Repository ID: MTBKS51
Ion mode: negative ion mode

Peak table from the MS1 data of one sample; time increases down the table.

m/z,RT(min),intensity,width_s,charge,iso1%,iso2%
174.832,11.67,3.4e1,6,-,-,-
170.830,11.68,5.4e1,4,-,-,-
117.929,11.69,1.9e1,5,-,-,-
101.939,11.69,7.0e0,5,-,-,-
339.200,11.69,6.1e0,3,-,-,-
125.874,11.69,2.8e1,6,-,-,-
164.833,11.69,2.3e1,9,-,-,-
143.866,11.69,1.2e1,12,-,-,-
151.879,11.69,6.3e0,8,-,-,-
162.839,11.70,5.5e1,54,-,-,-
134.886,11.70,3.5e1,9,-,-,-
127.874,11.70,1.8e1,3,-,-,-
141.870,11.70,1.7e1,6,-,-,-
162.984,11.70,8.1e0,5,-,-,-
177.834,11.71,6.3e0,4,-,-,-
164.838,11.73,1.6e1,4,-,-,-
126.882,11.73,6.1e0,4,-,-,-
241.797,11.73,5.1e0,5,-,-,-
114.934,11.75,7.2e0,2,-,-,-
160.844,11.75,5.4e1,4,-,-,-
168.835,11.75,4.3e1,12,-,-,-
118.989,11.75,9.1e0,5,-,-,-
145.930,11.76,6.1e0,5,-,-,-
505.248,11.76,6.1e0,5,-,-,-
143.861,11.77,7.1e0,3,-,-,-
199.804,11.78,4.2e1,13,-,-,-
103.922,11.79,9.0e0,6,-,-,-
118.903,11.79,5.7e0,5,-,-,-
118.925,11.79,5.4e0,5,-,-,-
314.729,11.80,9.2e0,4,-,-,-
161.871,11.80,8.1e0,5,-,-,-
160.839,11.80,4.7e1,4,-,-,-
293.172,11.80,6.1e0,6,-,-,-
127.871,11.81,2.5e1,4,-,-,-
153.870,11.81,8.1e0,3,-,-,-
134.984,11.81,7.1e0,7,-,-,-
146.935,11.81,6.2e0,6,-,-,-
174.831,11.82,2.8e1,3,-,-,-
199.851,11.82,9.4e0,2,-,-,-
700.060,11.82,6.6e0,4,-,-,-
